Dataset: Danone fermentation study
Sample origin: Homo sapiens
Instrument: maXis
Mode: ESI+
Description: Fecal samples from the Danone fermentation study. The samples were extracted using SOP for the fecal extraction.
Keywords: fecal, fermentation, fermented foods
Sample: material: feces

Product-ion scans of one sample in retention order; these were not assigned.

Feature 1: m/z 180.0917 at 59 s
strong (>30%): 171.0854 180.0904
medium (5-30%): 143.1079 162.0834
weak (<5%): 95.9770 112.0715 125.0950 126.0991 127.0521 131.0546 144.0630 149.0071 149.0551 151.0695 152.0589 153.0686 159.0232 168.0899

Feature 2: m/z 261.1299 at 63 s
strong (>30%): 261.1303
medium (5-30%): 85.0634 125.0956 137.0651 143.1050 145.0481 145.0691 171.0842 183.0496 197.0544 200.9885 209.1378 217.0737 217.0884 223.8836 233.0506 242.1752 243.1271

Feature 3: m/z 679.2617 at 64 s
strong (>30%): 337.1068 365.1357
medium (5-30%): 338.1055 366.1423 367.1460
weak (<5%): 143.1122 187.8178 259.7081 302.8968 334.9771 365.0649 402.9617 460.0991 474.9440 483.2691 554.0598 566.2485 588.0577

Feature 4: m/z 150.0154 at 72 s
strong (>30%): 105.0338 106.0355
medium (5-30%): 82.0753 84.9594 95.0499 122.0164 123.0744 133.0605 139.0412 140.9500 150.0152

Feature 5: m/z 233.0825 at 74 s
strong (>30%): 105.0344 145.0190 191.0575 197.0196 209.0294 209.0687 215.0230 218.0657
medium (5-30%): 163.0774 179.0030 179.1013 192.0471 192.9971 216.1528 217.9936

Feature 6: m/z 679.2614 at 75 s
strong (>30%): 337.1031 365.1343
medium (5-30%): 338.1141 366.1383 367.1396
weak (<5%): 138.0906 334.1551 339.1106 366.0923 367.4175 375.9469 469.0563 497.9516 498.9955 534.4814 543.8954 554.9459 577.8812

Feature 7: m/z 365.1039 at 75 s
strong (>30%): 121.0636 143.1073 153.0313 183.0971 185.0941 239.0769 243.1079 257.0860 278.9252 282.0713 305.8592 307.0636 313.0682 319.0909 322.8871 345.0438 350.2001 361.2423

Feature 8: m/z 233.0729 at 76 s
strong (>30%): 102.0544 157.0897 159.1150 170.0177 187.9352 192.9606 195.0286 209.0632 215.0205
medium (5-30%): 217.0748

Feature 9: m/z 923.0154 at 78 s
strong (>30%): 677.9699 789.9890 923.0133
medium (5-30%): 175.9891 245.9357 247.9315 319.9307 321.9312 342.9146 453.9504 545.9583 565.9602 566.9476 657.9694 678.9775 790.9916
weak (<5%): 411.9408 523.9470

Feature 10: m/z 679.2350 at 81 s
strong (>30%): 337.1035 365.1340
medium (5-30%): 338.1100 366.1387
weak (<5%): 160.9901 239.8307 245.0540 268.9971 310.8474 334.0907 366.0979 367.1417 370.8937 466.0068 477.0292 516.7930 535.9031 655.3690

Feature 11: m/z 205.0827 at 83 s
strong (>30%): 205.0851
medium (5-30%): 114.9815 141.0901 147.0475 173.0327 181.0392 181.0668 187.0030 194.0508 199.0378 200.9797
weak (<5%): 196.9851

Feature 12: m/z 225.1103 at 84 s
strong (>30%): 225.1126
medium (5-30%): 95.0865 105.0301 116.9717 141.9585 149.0665 151.0729 159.9675 161.1107 181.0129 190.9565 197.1019 205.0540 206.8221 207.0957 209.1446 213.0209 216.9644

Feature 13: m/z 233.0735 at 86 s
strong (>30%): 105.0308 221.0683
medium (5-30%): 106.0382 145.0173 145.1052 146.9739 160.9957 164.9821 165.9911 179.0023 191.9338 197.0123 204.9611 209.0668

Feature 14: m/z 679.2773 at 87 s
strong (>30%): 337.1042 365.1342
medium (5-30%): 338.1066 366.1372
weak (<5%): 243.2490 313.0478 337.0232 367.1437 422.8988 442.9657 450.0175 476.7886 509.4914 514.9853 554.7330 558.1154 571.4420 577.0507

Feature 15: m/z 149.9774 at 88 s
strong (>30%): 105.0327 149.9759
medium (5-30%): 104.0054 118.0291 131.9992
weak (<5%): 77.0378 95.0513 107.0869 123.0787

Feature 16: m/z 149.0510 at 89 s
strong (>30%): 105.0335
medium (5-30%): 77.0371 88.0116 101.0061 120.0284 120.9379 121.0256 124.0261 126.9981 130.9633 132.0045 132.0796 134.9537 138.0531

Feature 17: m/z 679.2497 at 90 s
strong (>30%): 337.1030 365.1351
medium (5-30%): 338.1103 366.1395
weak (<5%): 216.8984 269.0284 291.0895 292.0555 337.0545 340.8861 367.1433 452.1785 467.1613 511.2148 522.9482 530.9819 542.2937 607.5447

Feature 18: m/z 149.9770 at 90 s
strong (>30%): 105.0334 149.9757
medium (5-30%): 77.0346 84.9567 106.0342 107.0865 109.0231 116.8688 129.0386 132.0031 132.0440 139.0438 140.0443

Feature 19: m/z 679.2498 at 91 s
strong (>30%): 337.1047 365.1359
medium (5-30%): 338.0915 366.1431
weak (<5%): 164.9266 212.9572 323.8023 326.0906 338.1182 365.0592 367.1325 373.9371 405.0154 475.8519 491.1029 539.3837 549.9746 658.6544

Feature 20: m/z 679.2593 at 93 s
strong (>30%): 337.1043 365.1360
medium (5-30%): 338.1082 365.0705 366.1390
weak (<5%): 241.0167 271.0158 291.8758 337.9416 349.8751 388.9814 397.4471 427.0259 474.3443 476.9950 573.9907 599.5504 621.0043

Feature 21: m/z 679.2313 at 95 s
strong (>30%): 337.1059 365.1350
medium (5-30%): 338.1096 365.0944 366.1344
weak (<5%): 122.0683 160.9482 261.1020 265.1710 265.8996 286.0454 365.0116 388.0481 413.1757 429.0470 469.1282 595.0218 650.3638

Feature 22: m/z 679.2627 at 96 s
strong (>30%): 337.1048 365.1364
medium (5-30%): 338.1074 339.1072 366.1383
weak (<5%): 167.1025 177.0025 193.0489 221.0646 267.0160 291.1156 350.9900 367.6503 428.2512 451.0596 483.8268 488.1345 573.0930

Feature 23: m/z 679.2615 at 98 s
strong (>30%): 337.1056 365.1352
medium (5-30%): 337.0666 338.0969 366.1413
weak (<5%): 179.0103 187.0563 223.0925 298.3090 336.9948 366.1078 367.1063 397.0751 406.1666 486.0235 495.0948 525.7234 637.5279

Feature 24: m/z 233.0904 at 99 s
strong (>30%): 105.0317 112.0814 145.0160 161.1792 197.0123 209.0618 210.9309 215.0207 218.0741
medium (5-30%): 117.0704 139.0741 151.1128 160.9911 169.9493 178.9788 187.9998 191.9677 217.0385

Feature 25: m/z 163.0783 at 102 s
strong (>30%): 105.0304 163.0760
medium (5-30%): 81.0709 91.0547 106.0201 106.0370 119.0475 126.0389 130.1570 139.9828 140.0410 146.0211 153.0382

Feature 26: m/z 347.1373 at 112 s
strong (>30%): 185.0803
medium (5-30%): 139.0387 143.0863 149.0565 153.0539 184.1069 186.0925 197.0455 215.0243 221.0543 239.0496 248.1011 248.9606 255.0466 270.1677 271.9061 292.0835 292.9762

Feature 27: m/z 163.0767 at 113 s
strong (>30%): 163.0732
medium (5-30%): 86.1030 103.0209 105.0340 106.0353 115.0339 116.9650 121.0238 126.0451 139.9832 140.0569 145.0929

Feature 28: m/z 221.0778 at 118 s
strong (>30%): 221.0760
medium (5-30%): 95.9698 100.9902 105.0312 107.0854 125.0547 149.1452 160.0736 163.0762 169.0023 175.1489 176.0682 176.9740 181.0983 183.0564 192.8883 197.0174 210.0401

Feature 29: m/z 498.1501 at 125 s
strong (>30%): 185.0806 498.1510
medium (5-30%): 125.0609 133.0506 153.0537 186.0871 209.0765 227.0929 228.1072 241.0603 259.0678 263.0884 281.1012 299.1174 317.1279 337.1070 351.0742 406.1049

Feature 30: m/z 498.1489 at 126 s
strong (>30%): 153.0556 185.0829 317.1247
medium (5-30%): 115.0425 125.0586 133.0520 187.0352 209.0818 227.0888 229.0771 241.1420 251.1115 281.1390 282.1125 312.9602 337.1144 440.9695 498.1526
